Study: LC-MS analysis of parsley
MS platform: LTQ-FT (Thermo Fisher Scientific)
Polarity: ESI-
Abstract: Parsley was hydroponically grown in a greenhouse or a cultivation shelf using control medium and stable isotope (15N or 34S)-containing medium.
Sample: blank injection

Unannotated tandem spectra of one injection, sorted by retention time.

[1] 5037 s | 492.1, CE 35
265.3,2.31 | 407.9,3.37 | 444.6,4.39 | 445.5,15.98 | 448.1,2.21 | 449.5,9.37 | 451.9,3.31 | 454.3,45.58 | 455.3,13.20 | 456.2,100.00 | 473.3,10.35 | 474.1,2.31 | 474.8,3.88

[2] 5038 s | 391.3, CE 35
299.6,3.98 | 327.3,17.87 | 337.2,2.60 | 345.2,100.00 | 347.1,3.10 | 371.1,3.17 | 372.5,3.60 | 373.3,19.87 | 374.4,2.57 | 375.4,3.75

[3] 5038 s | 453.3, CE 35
407.3,100.00 | 435.0,5.08

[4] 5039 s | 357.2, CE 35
201.1,3.71 | 229.2,3.45 | 243.2,3.44 | 257.2,2.48 | 273.1,2.20 | 285.4,5.01 | 297.2,2.69 | 299.3,2.49 | 315.2,2.13 | 323.3,17.99 | 339.3,100.00 | 340.0,2.19 | 341.3,9.11

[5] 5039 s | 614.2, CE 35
327.5,20.51 | 372.3,17.33 | 470.1,21.01 | 541.3,26.78 | 568.1,25.63 | 570.1,23.50 | 577.7,28.47 | 578.4,25.29 | 586.0,42.85 | 589.0,17.22 | 590.5,50.29 | 596.3,100.00 | 607.1,23.54 | 613.8,58.20

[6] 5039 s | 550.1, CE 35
201.8,17.15 | 219.8,66.36 | 402.3,5.71 | 454.2,100.00 | 467.4,6.20 | 469.6,8.83 | 478.7,5.00 | 492.7,5.80 | 504.7,8.26 | 508.9,4.69 | 514.1,24.33 | 532.1,21.48 | 532.8,5.78 | 540.7,12.48

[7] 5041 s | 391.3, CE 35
299.3,2.49 | 327.4,20.41 | 337.2,7.34 | 345.3,100.00 | 347.5,2.87 | 373.3,24.05 | 374.7,4.19 | 375.6,3.28

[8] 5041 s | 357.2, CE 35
185.1,3.11 | 187.1,2.96 | 215.2,3.83 | 243.3,4.15 | 257.1,5.11 | 271.4,3.99 | 273.3,3.10 | 285.3,10.26 | 297.3,4.29 | 299.3,2.94 | 323.4,11.66 | 339.2,100.00 | 339.8,3.50 | 341.4,11.88

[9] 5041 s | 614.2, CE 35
295.4,21.30 | 497.5,22.29 | 508.0,24.91 | 525.3,26.46 | 552.0,24.63 | 552.7,70.46 | 555.4,98.93 | 567.4,68.95 | 568.3,100.00 | 576.9,52.05 | 584.9,22.28 | 595.7,53.86 | 596.8,39.72 | 605.3,49.27

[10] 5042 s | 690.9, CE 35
473.8,30.15 | 581.3,49.41 | 616.3,19.58 | 629.4,30.13 | 643.9,22.60 | 644.7,100.00 | 646.9,13.88 | 654.7,21.33 | 655.8,43.92 | 666.9,37.72 | 672.3,20.08 | 673.0,50.29 | 682.4,66.02 | 688.4,11.25

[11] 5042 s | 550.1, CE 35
177.8,6.38 | 201.9,30.03 | 219.8,57.52 | 401.5,4.12 | 443.6,5.71 | 454.3,100.00 | 482.1,5.79 | 485.9,4.11 | 489.3,5.61 | 505.8,9.36 | 512.1,7.87 | 514.4,48.27 | 532.0,17.91 | 532.7,6.36

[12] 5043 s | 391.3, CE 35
299.3,2.73 | 327.4,24.06 | 337.3,6.42 | 345.2,100.00 | 346.0,3.41 | 350.1,4.65 | 355.3,3.59 | 371.0,5.02 | 373.2,40.84 | 374.4,6.20 | 375.4,4.35

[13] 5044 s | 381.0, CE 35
169.0,18.48 | 180.9,10.90 | 192.8,23.93 | 243.4,17.63 | 251.0,18.75 | 287.2,15.81 | 311.3,31.20 | 335.2,27.37 | 337.3,25.17 | 358.3,20.26 | 361.1,17.71 | 362.1,30.49 | 363.1,100.00 | 365.4,15.45

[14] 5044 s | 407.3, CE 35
329.4,4.92 | 343.3,10.26 | 361.2,5.20 | 389.4,100.00

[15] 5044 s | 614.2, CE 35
283.8,6.60 | 465.1,18.52 | 509.6,7.90 | 510.7,18.79 | 518.2,11.35 | 528.6,6.40 | 551.4,5.78 | 568.2,12.59 | 576.1,9.29 | 577.7,28.64 | 595.5,100.00 | 596.4,22.31 | 597.0,10.11 | 613.9,22.38

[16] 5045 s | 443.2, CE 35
255.2,15.83 | 313.3,13.92 | 349.3,11.17 | 353.3,68.46 | 355.7,13.51 | 369.5,12.74 | 387.4,100.00 | 388.5,22.06 | 389.5,23.68 | 397.5,20.21 | 399.8,21.46 | 415.6,11.36 | 425.2,53.71 | 425.9,15.12

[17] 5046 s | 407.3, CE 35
329.4,4.55 | 343.4,11.58 | 361.2,3.08 | 389.4,100.00

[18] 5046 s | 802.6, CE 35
553.3,6.75 | 605.1,3.18 | 742.6,100.00 | 756.1,7.73 | 784.1,7.34 | 785.3,2.03

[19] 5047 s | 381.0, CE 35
169.1,10.75 | 221.2,12.61 | 230.9,14.76 | 265.1,21.67 | 282.1,14.36 | 333.8,23.05 | 337.4,29.98 | 339.4,16.49 | 340.9,25.44 | 345.1,27.10 | 361.1,15.11 | 362.5,26.27 | 363.3,100.00 | 364.0,24.84

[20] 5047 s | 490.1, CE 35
443.2,5.12 | 444.1,5.80 | 445.4,3.17 | 454.2,100.00 | 471.2,2.92 | 472.5,3.64

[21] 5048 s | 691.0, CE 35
313.3,40.06 | 361.6,26.10 | 446.8,48.80 | 499.3,61.72 | 573.4,31.03 | 581.2,51.17 | 607.5,35.16 | 611.2,26.42 | 616.9,42.63 | 645.4,31.01 | 646.6,45.24 | 673.0,68.60 | 675.3,31.40 | 690.8,100.00

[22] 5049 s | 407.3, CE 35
310.9,3.34 | 329.5,3.78 | 343.3,11.61 | 360.8,3.50 | 389.4,100.00

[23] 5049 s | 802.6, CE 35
535.7,2.51 | 558.4,3.43 | 699.2,3.26 | 735.2,3.21 | 742.7,100.00 | 756.2,10.60 | 784.0,4.51 | 784.6,3.68 | 786.0,3.20 | 788.7,2.10

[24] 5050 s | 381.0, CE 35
119.1,30.91 | 230.9,37.35 | 235.2,23.21 | 268.0,22.80 | 319.1,34.77 | 321.3,51.61 | 327.2,30.44 | 337.2,74.56 | 338.3,36.72 | 340.9,21.03 | 345.2,37.28 | 353.3,19.58 | 363.2,100.00 | 364.3,20.30

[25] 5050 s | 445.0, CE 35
353.4,2.07 | 381.1,100.00 | 388.6,3.27 | 389.5,2.13 | 400.6,2.57 | 401.3,3.62 | 427.4,9.17

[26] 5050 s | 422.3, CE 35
202.5,10.14 | 326.4,37.65 | 340.3,30.35 | 355.9,8.14 | 358.3,100.00 | 358.9,8.30 | 361.1,12.34 | 364.5,9.08 | 376.0,60.45 | 377.8,16.70 | 378.5,18.77 | 384.0,8.20 | 389.4,18.81 | 404.2,70.17

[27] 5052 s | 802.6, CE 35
471.3,4.21 | 472.5,5.30 | 482.4,5.42 | 489.6,4.21 | 550.0,5.87 | 668.0,4.67 | 728.5,2.92 | 742.5,100.00 | 756.2,17.29 | 757.0,9.76 | 766.2,5.48 | 783.8,3.04 | 785.8,8.61 | 792.5,3.11

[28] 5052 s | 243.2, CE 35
171.1,100.00 | 197.2,3.98 | 199.1,2.46 | 225.1,10.87 | 226.0,2.37

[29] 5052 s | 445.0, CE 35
322.3,2.07 | 354.5,2.48 | 381.1,100.00 | 388.3,4.29 | 400.7,3.61 | 427.7,2.33

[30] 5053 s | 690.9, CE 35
255.2,15.99 | 449.1,11.26 | 521.2,8.92 | 549.4,10.00 | 555.6,10.47 | 593.6,10.16 | 616.3,10.46 | 627.0,24.78 | 646.6,22.19 | 648.1,45.80 | 655.3,18.44 | 662.5,10.46 | 672.7,100.00 | 690.6,9.20

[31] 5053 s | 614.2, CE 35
276.3,18.29 | 397.7,24.56 | 511.5,55.86 | 518.2,36.72 | 527.8,18.96 | 529.2,57.13 | 540.0,37.84 | 549.8,20.53 | 559.8,20.10 | 567.2,22.60 | 568.3,19.30 | 576.3,25.46 | 595.8,84.86 | 605.2,100.00

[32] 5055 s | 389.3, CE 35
301.3,2.36 | 325.5,3.11 | 343.5,6.41 | 371.3,100.00 | 372.4,14.90 | 373.4,10.41

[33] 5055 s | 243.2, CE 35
171.1,100.00 | 197.3,3.95 | 225.1,8.04

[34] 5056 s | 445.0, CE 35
354.4,2.08 | 381.1,100.00 | 388.4,3.25 | 399.4,6.46 | 427.1,6.44

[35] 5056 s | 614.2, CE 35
247.9,40.16 | 472.1,29.81 | 495.7,23.38 | 512.3,53.96 | 518.3,62.06 | 568.6,34.28 | 570.4,64.79 | 578.1,55.37 | 582.4,27.47 | 585.3,64.16 | 595.5,25.29 | 596.6,21.96 | 599.6,27.32 | 602.1,100.00

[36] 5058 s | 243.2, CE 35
171.2,100.00 | 197.2,2.39 | 199.0,2.54 | 225.2,6.52

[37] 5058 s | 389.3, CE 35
213.2,2.20 | 325.4,2.74 | 343.1,9.69 | 371.3,100.00 | 372.3,15.62 | 373.4,11.68

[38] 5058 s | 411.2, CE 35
197.2,12.78 | 223.4,13.59 | 263.2,14.07 | 281.3,12.87 | 321.5,11.30 | 339.3,100.00 | 341.6,15.11 | 357.4,40.19 | 365.7,23.27 | 367.2,53.61 | 375.1,20.18 | 392.5,52.54 | 393.4,68.60 | 395.3,32.86

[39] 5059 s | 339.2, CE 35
183.0,10.89 | 269.3,2.79 | 271.2,3.58 | 281.2,2.23 | 285.2,5.40 | 295.3,9.23 | 311.6,3.67 | 321.3,100.00 | 322.1,7.14 | 323.3,31.88

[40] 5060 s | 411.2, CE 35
321.4,12.06 | 325.6,11.43 | 339.4,100.00 | 341.4,10.41 | 355.2,7.95 | 357.3,45.68 | 364.7,8.43 | 367.4,51.17 | 368.3,8.91 | 376.0,9.94 | 392.5,22.89 | 393.3,21.08 | 394.0,11.27 | 395.3,19.19

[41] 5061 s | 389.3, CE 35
188.8,4.26 | 343.3,11.44 | 344.8,2.05 | 353.3,3.88 | 355.4,4.12 | 371.3,100.00 | 372.4,9.12 | 373.4,15.92

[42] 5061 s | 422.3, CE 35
229.2,6.52 | 254.1,4.45 | 272.5,8.29 | 324.5,4.53 | 326.3,28.98 | 340.4,39.14 | 358.4,100.00 | 361.7,4.93 | 375.8,20.56 | 376.7,17.11 | 377.4,8.65 | 379.3,9.74 | 403.7,30.64 | 405.1,9.56

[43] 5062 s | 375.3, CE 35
147.0,5.04 | 217.0,7.40 | 231.1,2.62 | 243.1,3.09 | 253.5,3.83 | 267.3,5.69 | 271.0,4.64 | 291.2,4.48 | 325.3,2.82 | 332.2,3.06 | 339.4,3.63 | 343.3,8.56 | 355.1,8.03 | 357.3,100.00

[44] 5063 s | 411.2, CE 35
198.9,6.57 | 281.4,12.16 | 295.4,6.90 | 321.1,21.11 | 333.5,6.66 | 339.2,100.00 | 357.4,77.78 | 367.3,39.43 | 368.1,7.59 | 373.3,8.17 | 392.3,10.25 | 393.4,52.29 | 395.1,29.37 | 396.3,19.18

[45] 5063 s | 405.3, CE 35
198.0,3.84 | 220.3,2.03 | 251.1,2.42 | 316.2,2.18 | 320.0,2.41 | 337.1,2.70 | 341.4,44.87 | 359.1,84.72 | 360.8,2.94 | 376.8,3.85 | 387.3,100.00 | 388.2,3.25

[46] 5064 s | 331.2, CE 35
202.9,3.06 | 235.1,9.85 | 247.1,3.49 | 251.3,9.33 | 262.9,8.43 | 268.1,27.27 | 269.2,9.11 | 285.1,27.05 | 287.1,6.82 | 295.3,2.82 | 311.2,2.37 | 313.3,100.00 | 314.0,4.38 | 315.0,2.46

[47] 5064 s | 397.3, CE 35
195.1,11.44 | 209.4,14.23 | 313.6,16.94 | 325.4,36.89 | 335.4,13.44 | 339.2,34.47 | 343.4,26.78 | 353.2,27.49 | 361.3,56.40 | 369.3,18.14 | 378.3,52.44 | 379.1,100.00 | 380.2,32.13 | 381.3,10.96

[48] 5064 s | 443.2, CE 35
237.1,26.17 | 249.2,22.29 | 255.3,14.75 | 277.3,36.33 | 353.5,71.09 | 357.9,22.42 | 371.3,22.68 | 383.2,17.60 | 387.5,100.00 | 389.5,21.14 | 397.3,32.54 | 399.5,24.04 | 407.4,15.23 | 425.2,69.29

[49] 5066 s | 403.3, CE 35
213.1,2.72 | 305.2,4.53 | 313.3,2.70 | 321.2,2.63 | 330.8,2.88 | 331.4,3.37 | 339.2,74.37 | 341.2,3.08 | 357.2,100.00 | 358.8,11.60 | 385.2,43.41 | 386.0,11.07 | 387.5,13.95 | 403.1,3.28

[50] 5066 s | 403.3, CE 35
253.4,4.61 | 265.3,4.18 | 315.1,4.05 | 341.4,54.44 | 349.0,6.99 | 359.1,100.00 | 359.8,4.13 | 361.1,5.68 | 361.9,5.26 | 369.5,5.35 | 377.3,7.90 | 387.2,92.43 | 387.9,4.88 | 389.9,10.30

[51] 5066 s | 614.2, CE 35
266.8,50.93 | 481.2,81.93 | 514.5,45.90 | 516.7,44.21 | 546.4,54.25 | 559.1,39.38 | 567.2,38.31 | 568.3,96.24 | 569.4,47.46 | 587.4,44.38 | 595.2,71.00 | 595.9,52.25 | 605.0,50.05 | 614.0,100.00

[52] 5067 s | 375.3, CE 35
173.1,3.05 | 201.2,3.77 | 279.4,5.56 | 287.4,4.96 | 291.1,4.81 | 311.2,4.84 | 329.2,9.47 | 339.3,3.85 | 341.2,8.89 | 343.1,12.94 | 355.2,5.21 | 357.3,100.00 | 357.9,3.79 | 371.1,3.77

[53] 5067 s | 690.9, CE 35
457.3,22.91 | 469.1,21.58 | 520.1,24.24 | 564.2,31.32 | 581.2,18.40 | 629.0,21.46 | 632.2,33.62 | 644.6,33.37 | 645.3,42.38 | 646.2,22.46 | 654.6,27.56 | 672.9,100.00 | 675.2,22.25 | 691.0,36.74

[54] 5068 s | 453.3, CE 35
407.4,100.00 | 435.1,5.90

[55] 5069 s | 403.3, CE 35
151.2,3.76 | 227.3,5.61 | 307.1,5.28 | 332.3,5.35 | 335.5,5.21 | 339.3,69.53 | 357.2,100.00 | 359.0,4.95 | 359.8,4.74 | 367.0,5.51 | 373.0,3.86 | 385.3,81.88 | 387.5,11.32 | 396.2,4.78

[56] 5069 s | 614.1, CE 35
299.4,32.28 | 308.2,22.20 | 361.0,34.30 | 412.1,32.30 | 513.4,17.76 | 532.3,23.74 | 546.1,18.38 | 566.0,36.28 | 567.9,21.23 | 570.3,60.50 | 571.3,100.00 | 596.1,99.66 | 605.4,35.52 | 613.9,32.57

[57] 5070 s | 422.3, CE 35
299.2,4.27 | 326.3,25.90 | 339.1,10.67 | 340.4,27.73 | 342.4,11.55 | 344.4,7.89 | 354.0,13.23 | 358.3,100.00 | 375.8,41.36 | 377.4,8.17 | 394.3,11.05 | 403.9,7.19 | 404.9,22.79 | 405.5,7.87

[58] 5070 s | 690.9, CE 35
259.2,28.96 | 330.5,20.25 | 493.5,47.73 | 551.3,26.00 | 576.4,29.47 | 581.3,43.80 | 604.8,25.66 | 606.6,55.47 | 610.4,19.95 | 643.3,18.15 | 644.9,100.00 | 672.5,85.89 | 673.7,57.32 | 674.8,38.40

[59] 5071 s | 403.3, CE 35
131.1,3.74 | 185.1,8.46 | 214.9,6.78 | 245.4,8.27 | 290.2,5.43 | 329.3,6.51 | 331.2,3.60 | 339.3,78.42 | 357.2,100.00 | 359.7,6.40 | 366.8,4.45 | 369.2,4.36 | 385.2,51.46 | 387.3,38.84

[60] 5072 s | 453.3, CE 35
407.3,100.00 | 435.2,6.43

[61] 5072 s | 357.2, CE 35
227.3,2.88 | 229.2,2.69 | 241.4,2.29 | 243.2,3.22 | 257.3,3.56 | 271.3,4.63 | 285.3,5.42 | 297.3,2.78 | 299.4,2.57 | 311.1,2.03 | 313.2,2.56 | 323.3,14.79 | 339.3,100.00 | 341.2,8.26

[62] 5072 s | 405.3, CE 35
247.2,2.35 | 277.1,3.70 | 279.0,2.60 | 316.7,2.50 | 323.3,2.75 | 339.4,2.26 | 341.3,58.01 | 359.2,100.00 | 360.0,3.60 | 361.3,12.67 | 387.4,81.84 | 388.5,4.34 | 389.3,10.64

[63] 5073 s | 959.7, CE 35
874.6,30.74 | 875.6,7.40 | 895.1,46.80 | 913.4,67.19 | 940.4,100.00 | 941.8,29.61 | 944.8,44.85

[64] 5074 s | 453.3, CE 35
407.4,100.00 | 435.1,3.81

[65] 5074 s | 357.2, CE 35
229.1,2.41 | 241.2,2.27 | 243.0,2.77 | 257.2,6.38 | 271.3,3.88 | 285.3,4.25 | 297.3,2.58 | 299.3,3.58 | 311.0,3.16 | 313.3,7.36 | 323.3,22.17 | 339.3,100.00 | 341.3,9.81

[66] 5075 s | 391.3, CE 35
327.3,24.32 | 336.9,3.23 | 345.3,100.00 | 347.0,5.57 | 347.9,4.53 | 372.2,3.11 | 373.2,25.78 | 374.1,10.77 | 375.1,6.12 | 391.3,2.06

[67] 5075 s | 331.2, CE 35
155.2,2.52 | 197.3,3.17 | 243.1,3.56 | 251.2,9.07 | 268.2,12.89 | 282.2,4.20 | 285.0,29.42 | 287.1,8.00 | 288.0,3.99 | 289.2,4.87 | 295.5,5.31 | 313.3,100.00 | 314.1,4.03 | 317.1,3.11

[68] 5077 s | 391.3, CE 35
171.2,2.32 | 317.1,2.37 | 327.3,24.48 | 337.3,3.72 | 345.2,100.00 | 357.4,2.46 | 371.1,3.76 | 373.3,44.51 | 374.2,6.22 | 375.5,5.20 | 391.1,3.93

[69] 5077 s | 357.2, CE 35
213.2,2.03 | 215.1,2.01 | 243.2,3.49 | 257.2,4.26 | 269.2,3.55 | 271.3,6.68 | 285.2,4.23 | 297.3,2.53 | 299.4,2.88 | 313.4,5.10 | 323.3,16.63 | 339.3,100.00 | 341.4,9.50

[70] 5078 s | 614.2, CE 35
192.4,37.84 | 455.4,24.65 | 467.5,24.04 | 518.1,27.22 | 567.3,100.00 | 567.9,24.89 | 569.6,30.96 | 570.5,76.37 | 576.2,27.27 | 577.2,27.22 | 595.6,74.80 | 596.6,17.37 | 604.8,20.92 | 614.4,91.85

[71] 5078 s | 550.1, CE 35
201.8,9.05 | 219.8,46.31 | 235.8,3.89 | 243.9,6.37 | 454.3,100.00 | 482.1,3.48 | 489.5,3.60 | 493.0,3.42 | 514.2,25.95 | 522.3,3.93 | 529.6,5.36 | 531.7,9.27 | 532.4,10.76 | 533.1,10.13

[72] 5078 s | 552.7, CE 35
203.8,34.23 | 220.0,11.43 | 221.8,97.66 | 456.4,100.00 | 457.2,27.54 | 464.4,9.89 | 505.3,14.17 | 506.5,37.06 | 509.4,24.43 | 516.0,23.25 | 516.8,22.33 | 517.4,11.05 | 534.6,14.60 | 535.3,20.39

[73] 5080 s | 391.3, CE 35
309.3,2.08 | 327.4,17.76 | 330.7,3.80 | 337.4,3.82 | 345.2,100.00 | 345.9,5.72 | 347.2,4.73 | 349.1,2.56 | 373.3,29.37 | 374.3,2.46

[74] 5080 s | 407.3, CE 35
310.9,2.77 | 329.3,4.75 | 343.4,10.11 | 361.1,4.36 | 389.4,100.00

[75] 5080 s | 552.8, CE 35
203.8,17.50 | 221.8,58.59 | 454.0,17.37 | 456.4,100.00 | 457.2,14.83 | 495.0,11.19 | 506.3,10.97 | 507.1,18.69 | 508.2,11.99 | 514.0,13.83 | 515.4,19.13 | 516.2,31.52 | 534.5,19.09 | 535.3,15.23

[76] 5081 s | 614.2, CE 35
446.7,28.86 | 458.4,21.02 | 517.2,41.14 | 533.1,43.68 | 545.6,65.97 | 549.7,28.03 | 567.3,48.12 | 568.0,25.66 | 579.2,32.10 | 591.1,59.77 | 594.5,29.83 | 595.8,100.00 | 596.6,40.06 | 614.3,70.21

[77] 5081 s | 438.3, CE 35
232.2,19.06 | 278.2,7.90 | 354.4,22.46 | 358.7,41.92 | 392.2,100.00 | 393.4,41.53 | 395.0,50.83 | 395.9,21.92 | 400.0,37.23 | 410.5,33.54 | 420.0,32.74 | 420.6,15.60 | 421.4,31.18 | 423.3,27.44

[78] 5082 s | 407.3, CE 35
329.3,3.23 | 343.4,9.37 | 361.1,4.68 | 389.3,100.00

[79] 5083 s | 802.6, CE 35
279.2,5.06 | 562.8,4.59 | 667.4,12.72 | 705.5,3.71 | 706.1,3.62 | 742.5,100.00 | 756.6,16.54 | 766.7,8.98 | 772.7,4.45 | 773.8,4.70 | 774.6,6.90 | 782.1,20.39 | 784.4,7.06 | 802.8,11.33

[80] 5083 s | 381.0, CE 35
118.9,40.26 | 273.4,12.08 | 280.3,17.64 | 281.1,16.26 | 301.5,15.59 | 313.3,27.98 | 331.3,15.50 | 333.3,9.86 | 334.8,43.09 | 337.3,34.89 | 360.1,11.65 | 362.4,100.00 | 363.2,40.58 | 364.0,28.17

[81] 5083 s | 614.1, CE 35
333.1,12.24 | 365.6,11.40 | 394.1,27.83 | 431.3,31.10 | 486.2,24.90 | 546.3,66.94 | 552.3,26.12 | 567.2,48.36 | 585.7,24.17 | 589.4,28.66 | 595.5,100.00 | 596.2,76.07 | 596.9,47.51 | 613.8,27.22

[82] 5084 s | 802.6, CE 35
393.2,17.35 | 649.8,10.37 | 730.8,5.82 | 734.9,4.27 | 738.2,7.22 | 742.6,100.00 | 743.6,86.57 | 744.2,5.55 | 755.0,2.99 | 756.6,9.87 | 757.5,30.08 | 767.3,4.96 | 785.2,6.40 | 786.5,6.82

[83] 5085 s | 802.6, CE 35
458.2,8.12 | 471.5,2.64 | 524.2,3.69 | 736.1,4.28 | 742.5,100.00 | 743.2,5.75 | 743.9,9.76 | 755.7,3.98 | 756.6,9.06 | 761.4,6.38 | 771.8,4.37 | 781.4,5.57 | 784.4,24.56 | 787.1,4.71

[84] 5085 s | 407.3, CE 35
311.0,3.00 | 329.4,4.28 | 343.3,9.81 | 361.3,2.21 | 389.4,100.00

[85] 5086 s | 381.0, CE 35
119.1,10.36 | 170.0,19.49 | 231.0,13.71 | 269.3,10.11 | 313.2,46.39 | 321.4,10.47 | 335.0,16.16 | 336.5,17.33 | 337.4,10.40 | 345.1,22.53 | 362.5,35.01 | 363.4,100.00 | 365.1,17.14 | 381.0,16.74

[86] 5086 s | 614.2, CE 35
267.1,18.85 | 311.4,30.30 | 417.1,16.56 | 470.2,23.03 | 492.9,22.86 | 562.1,21.19 | 568.1,62.45 | 570.1,61.43 | 575.2,21.30 | 576.4,19.67 | 595.6,100.00 | 596.5,23.55 | 606.1,30.88 | 614.2,46.36

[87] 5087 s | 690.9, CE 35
249.1,9.65 | 293.5,10.78 | 301.5,10.54 | 520.3,10.74 | 581.0,7.90 | 632.0,11.43 | 645.0,9.34 | 647.0,13.26 | 661.1,7.67 | 662.5,22.29 | 672.9,100.00 | 673.5,26.66 | 682.3,7.46 | 690.7,18.20

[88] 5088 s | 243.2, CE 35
171.2,100.00 | 225.1,5.34

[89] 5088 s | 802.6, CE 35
458.3,6.18 | 464.2,4.61 | 534.3,2.32 | 730.6,3.43 | 742.5,100.00 | 746.8,2.63 | 756.6,17.37 | 759.0,4.10 | 783.8,5.61 | 785.6,4.14 | 788.1,5.81 | 793.7,5.18 | 794.4,6.11 | 795.1,2.52

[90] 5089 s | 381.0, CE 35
111.3,20.51 | 169.1,45.34 | 269.3,22.91 | 287.4,36.13 | 300.6,33.01 | 313.3,46.68 | 321.2,31.18 | 322.0,43.19 | 336.6,45.41 | 361.1,53.27 | 362.7,75.00 | 363.4,100.00 | 365.2,20.97 | 380.9,18.19

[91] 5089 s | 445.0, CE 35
260.4,2.10 | 277.1,2.75 | 353.6,2.26 | 381.1,100.00 | 388.3,3.06 | 390.5,3.35 | 427.3,8.22
